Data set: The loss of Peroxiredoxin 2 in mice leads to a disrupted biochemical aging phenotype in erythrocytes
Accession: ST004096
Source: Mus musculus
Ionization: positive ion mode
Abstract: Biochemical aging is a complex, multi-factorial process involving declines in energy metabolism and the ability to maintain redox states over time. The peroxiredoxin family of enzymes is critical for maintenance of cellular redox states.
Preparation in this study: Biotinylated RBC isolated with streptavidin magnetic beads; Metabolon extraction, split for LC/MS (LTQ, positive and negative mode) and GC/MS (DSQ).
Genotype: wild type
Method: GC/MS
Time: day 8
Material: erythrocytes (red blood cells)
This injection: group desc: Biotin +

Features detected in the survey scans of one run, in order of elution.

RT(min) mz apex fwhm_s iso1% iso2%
11.63 103.1 7.9e4 2 - -
11.63 54.1 7.3e4 2 - -
11.63 72.2 7.5e4 1 - -
11.65 299.4 9.4e4 3 - -
11.65 206.6 1.5e5 1 - -
11.66 148.0 6.3e4 2 - -
11.67 75.1 1.6e5 10 - -
11.67 72.6 9.2e4 2 - -
11.69 283.1 6.4e4 2 - -
11.75 221.2 6.5e4 2 - -
11.75 146.5 8.8e4 2 - -
11.75 206.1 6.7e4 4 - -
11.79 190.8 8.7e4 2 - -
11.80 146.8 1.4e5 2 - -
11.80 133.1 7.8e4 4 - -
11.81 209.1 9.3e4 2 - -
11.81 93.0 8.0e4 3 - -
11.81 72.2 6.7e4 5 - -
11.82 73.9 7.3e4 1 - -
11.83 57.1 6.1e4 1 - -
11.84 327.0 6.1e4 1 - -
11.86 206.5 1.1e5 1 - -
11.86 146.7 1.5e5 1 - -
11.87 93.2 6.4e4 1 - -
11.87 267.0 6.3e4 2 - -
11.91 149.1 6.1e4 3 - -
11.92 193.1 8.7e4 4 - -
11.92 69.0 6.2e4 3 - -
11.93 297.2 2.2e5 1 - -
11.93 315.1 1.7e5 1 19 -
11.93 298.1 1.3e5 1 - -
11.93 227.2 9.7e4 2 - -
11.93 283.1 9.4e4 2 - -
11.93 387.3 9.1e4 1 - -
11.93 77.1 9.0e4 6 - -
11.93 314.2 8.9e4 1 - -
11.93 217.3 8.5e4 1 - -
11.93 369.1 8.4e4 1 - -
11.93 252.9 8.4e4 2 18 -
11.93 295.9 7.3e4 2 - -
